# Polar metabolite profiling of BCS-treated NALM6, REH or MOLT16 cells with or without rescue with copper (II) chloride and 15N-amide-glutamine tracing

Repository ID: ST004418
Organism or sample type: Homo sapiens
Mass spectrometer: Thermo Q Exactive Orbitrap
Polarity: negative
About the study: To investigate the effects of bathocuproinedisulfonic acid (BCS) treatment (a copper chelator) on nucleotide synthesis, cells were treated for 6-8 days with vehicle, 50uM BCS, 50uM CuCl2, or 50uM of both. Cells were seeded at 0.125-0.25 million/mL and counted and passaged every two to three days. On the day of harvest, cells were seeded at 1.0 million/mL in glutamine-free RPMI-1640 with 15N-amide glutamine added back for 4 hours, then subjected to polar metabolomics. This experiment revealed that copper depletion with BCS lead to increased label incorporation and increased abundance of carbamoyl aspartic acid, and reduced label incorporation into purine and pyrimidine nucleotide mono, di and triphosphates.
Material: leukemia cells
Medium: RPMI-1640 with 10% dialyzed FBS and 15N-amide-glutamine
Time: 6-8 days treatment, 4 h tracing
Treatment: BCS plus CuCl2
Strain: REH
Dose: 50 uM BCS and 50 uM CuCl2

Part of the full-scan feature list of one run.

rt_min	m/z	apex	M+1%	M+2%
7.37	273.062	2.1e5	-	-
7.37	293.176	2.1e5	-	-
7.37	255.063	1.8e5	-	-
7.37	460.079	1.8e5	-	-
7.37	465.070	1.7e5	-	-
7.37	302.052	1.7e5	-	-
7.39	586.993	9.4e5	25	-
7.39	106.042	1.8e6	-	-
7.39	109.042	7.2e5	-	-
7.39	83.025	6.6e5	-	-
7.39	91.030	2.7e5	-	-
7.39	92.026	1.7e5	-	-
7.39	120.058	1.7e5	-	-
7.44	245.972	3.1e5	-	-
7.44	586.993	1.6e6	-	-
7.44	275.014	1.6e6	15	-
7.44	362.994	1.5e6	17	-
7.44	461.075	1.2e6	-	-
7.44	289.030	1.1e6	-	-
7.44	278.013	9.5e5	11	-
7.44	322.003	9.5e5	18	-
7.44	126.907	8.6e5	-	-
7.44	409.044	7.7e5	-	-
7.44	275.998	7.6e5	-	-
7.44	367.007	5.5e5	-	-
7.44	228.997	5.0e5	-	-
7.44	294.994	4.8e5	-	-
7.44	593.960	4.5e5	-	-
7.44	380.987	4.2e5	-	-
7.44	315.017	3.9e5	-	-
7.44	316.740	3.8e5	-	-
7.44	387.822	3.7e5	-	-
7.44	405.029	3.6e5	19	14
7.44	518.965	3.1e5	-	-
7.44	319.988	2.9e5	-	-
7.44	406.992	2.8e5	-	-
7.44	286.920	2.6e5	-	-
7.44	389.820	2.3e5	-	-
7.44	272.003	2.0e5	-	-
7.44	307.068	1.9e5	-	-
7.44	465.070	1.8e5	-	-
7.44	283.265	1.7e5	-	-
7.44	245.016	1.7e5	-	-
7.44	425.004	1.6e5	-	-
7.44	318.738	1.6e5	-	-
7.47	193.025	3.6e5	-	-
7.49	123.017	2.3e5	-	-
7.49	170.011	1.8e5	-	-
7.49	275.005	1.7e5	-	-
7.49	608.975	1.6e5	-	-
7.51	255.234	5.0e5	20	-
7.51	291.975	2.6e5	-	-
7.51	229.987	2.7e6	11	10
7.51	790.939	2.1e6	32	-
7.51	586.993	1.9e6	24	11
7.51	276.988	1.2e6	-	-
7.51	180.068	1.1e6	-	-
7.51	260.994	8.2e5	17	12
7.51	242.029	7.8e5	-	-
7.51	228.014	7.6e5	-	-
7.51	212.076	6.2e5	14	-
7.51	273.977	6.2e5	-	-
7.51	275.980	6.1e5	-	-
7.51	303.975	5.8e5	-	-
7.51	287.059	4.1e5	-	-
7.51	261.982	4.0e5	-	-
7.51	269.040	3.9e5	13	-
7.51	205.988	3.6e5	-	-
7.51	232.975	3.4e5	-	-
7.51	213.993	2.8e5	-	-
7.51	168.014	2.6e5	-	-
7.51	164.990	2.5e5	-	-
7.51	242.982	2.5e5	-	-
7.51	200.019	2.3e5	-	-
7.51	416.948	2.0e5	26	-
7.51	245.982	1.9e5	-	-
7.51	153.993	1.9e5	-	-
7.51	233.982	1.8e5	-	-
7.51	241.021	1.8e5	-	-
7.51	154.949	1.7e5	-	-
7.56	461.075	2.4e6	18	3
7.56	304.036	2.3e6	-	-
7.56	333.019	2.3e6	15	-
7.56	190.095	2.1e6	-	-
7.56	138.004	1.8e6	-	-
7.56	289.030	1.4e6	15	6
7.56	382.966	1.4e6	-	-
7.56	406.044	9.6e5	-	-
7.56	351.012	9.1e5	-	-
7.56	249.062	8.9e5	-	-
7.56	220.036	8.2e5	-	-
7.56	265.057	7.8e5	8	-
7.56	397.041	7.8e5	12	-
7.56	153.021	6.0e5	-	-
7.56	460.079	5.8e5	-	-
7.56	298.003	5.6e5	-	-
7.56	275.041	5.5e5	-	-
7.56	243.052	5.3e5	6	-
7.56	277.038	4.6e5	-	-
7.56	233.048	4.4e5	-	-
7.56	453.089	4.3e5	18	-
7.56	231.052	4.0e5	-	-
7.56	245.040	3.6e5	-	-
7.56	113.026	3.0e5	-	-
7.56	303.037	2.9e5	-	-
7.56	286.920	2.9e5	-	-
7.56	247.047	2.6e5	-	-
7.56	487.095	2.5e5	-	-
7.56	408.047	2.5e5	-	-
7.56	125.026	2.5e5	-	-
7.56	458.903	2.4e5	-	-
7.56	183.031	2.2e5	-	-
7.56	243.032	2.0e5	-	-
7.56	154.982	1.7e5	-	-
7.59	245.972	3.6e5	-	-
7.59	157.125	2.4e5	-	-
7.61	141.021	6.6e5	-	-
7.61	297.047	2.4e5	-	-
7.61	152.037	2.4e5	-	-
7.61	355.053	1.7e5	-	-
7.64	229.987	2.1e6	11	11
7.64	375.075	2.0e6	-	-
7.64	99.009	1.5e6	-	-
7.64	320.044	1.2e6	-	-
7.64	89.025	1.2e6	-	-
7.64	163.026	1.2e6	-	-
7.64	162.042	9.8e5	-	-
7.64	110.993	8.5e5	-	-
7.64	122.993	7.9e5	-	-
7.64	118.016	6.0e5	-	-
7.64	117.021	6.0e5	-	-
7.64	275.980	5.2e5	-	-
7.64	277.038	4.9e5	-	-
7.64	374.078	4.8e5	-	-
7.64	167.006	4.8e5	-	-
7.64	74.025	4.4e5	-	-
7.64	98.025	4.3e5	-	-
7.64	88.988	4.2e5	-	-
7.64	476.086	4.2e5	-	-
7.64	273.977	4.0e5	-	-
7.64	178.993	3.9e5	-	-
7.64	129.032	3.5e5	-	-
7.64	189.053	3.0e5	-	-
7.64	260.981	2.9e5	-	-
7.64	172.959	2.7e5	-	-
7.64	99.020	2.6e5	-	-
7.64	96.970	2.4e5	-	-
7.64	390.050	2.3e5	-	-
7.64	76.970	2.3e5	-	-
7.64	85.005	2.2e5	-	-
7.64	183.001	2.0e5	-	-
7.64	91.030	2.0e5	-	-
7.64	114.021	2.0e5	-	-
7.64	257.996	1.9e5	-	-
7.64	148.035	1.9e5	-	-
7.64	165.021	1.7e5	-	-
7.64	146.047	1.7e5	-	-
7.64	113.001	1.6e5	-	-
7.66	350.976	2.2e6	16	-
7.66	272.003	3.3e5	-	-
7.69	461.075	2.5e6	-	-
7.69	323.063	2.0e6	14	-
7.69	382.966	2.0e6	13	7
7.69	406.044	1.7e6	15	17
7.69	586.993	1.5e6	-	-
7.69	233.048	1.3e6	-	-
7.69	323.043	1.3e6	12	-
7.69	333.019	1.3e6	19	77
7.69	409.044	1.2e6	-	-
7.69	476.086	1.2e6	18	17
7.69	249.062	1.1e6	13	-
7.69	390.037	1.1e6	-	-
7.69	276.988	1.1e6	10	-
7.69	374.078	1.1e6	-	-
7.69	165.042	1.1e6	-	-
7.69	189.023	1.0e6	-	-
7.69	277.038	1.0e6	11	-
7.69	289.030	9.3e5	-	-
7.69	319.047	8.9e5	-	-
7.69	293.052	8.5e5	10	-
7.69	275.041	7.9e5	-	-
7.69	365.995	7.6e5	-	-
7.69	260.994	6.9e5	-	-
7.69	531.117	6.5e5	16	-
7.69	479.086	6.5e5	19	-
7.69	243.052	6.2e5	-	-
7.69	304.049	5.4e5	-	-
7.69	460.079	5.2e5	-	-
7.69	367.007	5.0e5	28	-
7.69	275.997	4.9e5	-	-
7.69	265.057	4.8e5	-	-
7.69	419.065	4.4e5	-	-
7.69	298.003	4.4e5	-	-
7.69	335.063	4.2e5	-	-
7.69	405.048	4.1e5	-	-
7.69	363.038	3.9e5	28	87
7.69	303.036	3.9e5	-	-
7.69	253.003	3.7e5	-	-
7.69	215.021	3.5e5	-	-
7.69	294.994	3.4e5	-	-
7.69	475.090	3.4e5	-	-
7.69	131.017	3.4e5	-	-
7.69	231.052	3.2e5	-	-
7.69	322.059	3.1e5	-	-
7.69	232.052	3.1e5	-	-
7.69	277.057	2.9e5	-	-
7.69	249.043	2.9e5	-	-
7.69	293.177	2.7e5	-	-
7.69	295.885	2.6e5	-	-
7.69	437.075	2.5e5	-	-
7.69	424.055	2.4e5	-	-
7.69	407.064	2.4e5	-	-
7.69	297.883	2.3e5	-	-
7.69	247.047	2.3e5	-	-
7.69	364.053	2.2e5	-	-
7.69	261.043	2.2e5	-	-
7.69	303.052	2.1e5	-	-
7.69	276.041	2.1e5	-	-
7.69	279.053	2.0e5	-	-
7.69	487.095	2.0e5	-	-
7.69	274.038	2.0e5	-	-
7.69	276.017	1.9e5	-	-
7.69	523.076	1.8e5	-	-
7.69	230.068	1.8e5	-	-
7.69	245.031	1.7e5	-	-
7.69	347.044	1.7e5	-	-
7.71	151.982	2.3e5	-	-
7.74	257.031	9.4e5	10	-
7.74	394.944	4.8e5	-	-
7.74	259.046	4.2e5	-	-
7.74	792.937	2.7e5	-	-
7.74	166.056	2.4e5	-	-
7.74	364.053	2.1e5	-	-
7.74	575.107	1.8e5	-	-
7.74	219.176	1.6e5	-	-
7.74	294.083	1.6e5	-	-
7.76	192.053	4.1e5	-	-
7.79	206.032	2.1e6	-	-
7.79	87.009	1.6e6	-	-
7.79	80.965	1.6e6	-	-
7.79	106.042	1.0e6	-	-
7.79	71.014	4.4e5	-	-
7.79	100.041	3.0e5	-	-
7.79	96.960	2.8e5	-	-
7.79	102.020	2.4e5	-	-
7.79	91.030	2.1e5	-	-
7.79	82.030	1.8e5	-	-
7.81	398.058	3.3e5	-	-
7.81	86.025	4.9e5	-	-
7.81	95.980	2.3e5	-	-
7.81	151.998	1.7e5	-	-
7.81	96.978	1.6e5	-	-
7.84	209.031	9.2e5	8	-
7.84	76.970	3.3e5	-	-
7.86	350.976	2.3e6	12	9
7.86	586.993	1.5e6	22	-
7.86	303.975	1.4e6	-	-
7.86	275.980	1.3e6	-	-
7.86	273.977	1.3e6	-	-
7.86	276.988	1.1e6	-	-
7.86	362.994	1.0e6	-	-
7.86	260.992	7.9e5	-	-
7.86	260.981	5.9e5	-	-
7.86	228.014	5.3e5	-	-
7.86	261.981	5.3e5	-	-
7.86	232.975	4.4e5	-	-
7.86	416.948	3.9e5	-	-
7.86	233.982	3.8e5	-	-
7.86	625.950	3.5e5	-	-
7.86	277.944	3.4e5	-	-
7.86	394.759	2.3e5	-	-
7.86	427.055	2.3e5	-	-
7.86	426.071	2.2e5	-	-
7.86	321.986	2.2e5	-	-
7.86	291.084	1.8e5	-	-
7.86	88.004	2.7e6	-	-
7.86	119.037	8.0e5	-	-
7.86	390.050	7.1e5	-	-
7.86	218.031	6.2e5	-	-
7.86	161.011	5.3e5	-	-
7.86	103.004	4.6e5	-	-
7.86	401.058	3.7e5	10	-
7.86	128.001	3.6e5	-	-
7.86	106.997	3.3e5	-	-
7.86	381.079	2.7e5	-	-
7.86	189.005	2.5e5	-	-
7.86	148.035	2.3e5	-	-
7.86	72.993	2.2e5	-	-
7.86	159.031	2.2e5	-	-
7.86	381.032	2.2e5	-	-
7.86	389.054	2.1e5	-	-
7.86	422.004	2.0e5	-	-
7.86	505.066	1.9e5	-	-
7.86	160.027	1.9e5	-	-
7.86	116.985	1.8e5	-	-
7.91	403.061	6.2e5	24	44
7.94	276.988	2.4e6	7	8
7.94	586.993	1.9e6	22	8
7.94	390.050	1.7e6	11	-
7.94	406.044	1.5e6	14	26
7.94	409.044	1.5e6	11	-
7.94	382.966	1.4e6	-	-
7.94	260.994	1.3e6	16	7
7.94	124.000	1.2e6	-	-
7.94	275.014	1.1e6	11	-
7.94	426.938	9.6e5	-	-
7.94	390.037	8.6e5	-	-
7.94	408.060	7.7e5	11	-
7.94	275.980	7.7e5	-	-
7.94	461.075	7.5e5	-	-
7.94	303.975	7.4e5	13	-
7.94	273.977	7.3e5	-	-
7.94	304.037	7.3e5	-	-
7.94	320.043	7.1e5	22	21
7.94	201.042	6.7e5	-	-
7.94	323.044	6.4e5	-	-
7.94	245.972	6.2e5	-	-
7.94	229.978	6.1e5	23	-
7.94	228.014	6.0e5	-	-
7.94	249.062	6.0e5	-	-
7.94	274.001	5.9e5	-	-
7.94	625.950	5.7e5	24	13
7.94	304.049	5.5e5	-	-
7.94	331.049	5.5e5	-	-
7.94	382.064	5.3e5	22	-
7.94	255.234	5.0e5	24	-
7.94	261.982	4.9e5	-	-
7.94	249.043	4.8e5	-	-
7.94	505.066	4.7e5	-	-
7.94	389.054	4.5e5	-	-
7.94	277.944	4.5e5	-	-
7.94	121.001	4.2e5	-	-
7.94	291.009	4.1e5	-	-
7.94	405.048	4.1e5	-	-
7.94	375.074	4.1e5	-	-
7.94	305.052	3.8e5	-	-
7.94	151.982	3.8e5	-	-
7.94	200.019	3.8e5	-	-
7.94	233.048	3.7e5	-	-
7.94	98.743	3.6e5	-	-
7.94	262.057	3.6e5	-	-
7.94	172.959	3.6e5	-	-
7.94	303.036	3.5e5	-	-
7.94	233.982	3.5e5	-	-
7.94	213.993	3.5e5	-	-
7.94	294.994	3.3e5	-	-
7.94	153.021	3.3e5	-	-
7.94	242.982	3.2e5	-	-
7.94	419.065	3.2e5	-	-
7.94	290.100	3.1e5	-	-
7.94	154.964	3.1e5	-	-
7.94	424.055	3.0e5	-	-
7.94	476.087	3.0e5	-	-
7.94	377.053	2.9e5	-	-
7.94	319.048	2.9e5	-	-
7.94	504.083	2.8e5	-	-
7.94	242.177	2.8e5	-	-
7.94	234.063	2.8e5	-	-
7.94	422.004	2.7e5	-	-
7.94	353.054	2.7e5	-	-
7.94	398.058	2.7e5	-	-
7.94	427.054	2.7e5	-	-
7.94	287.059	2.7e5	-	-
7.94	166.056	2.7e5	-	-
7.94	227.006	2.5e5	-	-
7.94	334.059	2.4e5	-	-
7.94	350.054	2.4e5	-	-
7.94	362.085	2.4e5	-	-
7.94	523.076	2.4e5	-	-
7.94	293.176	2.3e5	-	-
7.94	279.053	2.3e5	-	-
7.94	231.052	2.2e5	-	-
7.94	407.064	2.2e5	-	-
7.94	409.026	2.2e5	-	-
7.94	269.040	2.1e5	-	-
7.94	183.031	2.1e5	-	-
7.94	275.042	2.1e5	-	-
7.94	364.070	2.0e5	-	-
7.94	584.977	2.0e5	-	-
7.94	421.043	2.0e5	-	-
7.94	275.997	2.0e5	-	-
7.94	335.062	1.9e5	-	-
7.94	302.052	1.9e5	-	-
7.94	347.044	1.9e5	-	-
7.94	245.982	1.9e5	-	-
7.94	594.979	1.8e5	-	-
7.94	275.022	1.8e5	-	-
7.94	202.037	1.8e5	-	-
7.94	216.033	1.8e5	-	-
7.94	172.035	1.7e5	-	-
7.94	460.078	1.7e5	-	-
7.94	154.982	1.7e5	-	-
7.94	245.016	1.7e5	-	-
7.94	357.095	1.7e5	-	-
7.94	245.031	1.7e5	-	-
7.94	229.036	1.7e5	-	-
7.99	410.961	5.6e5	15	11
7.99	322.981	5.4e5	-	-
8.01	99.020	2.9e5	-	-
8.01	362.085	2.0e5	-	-
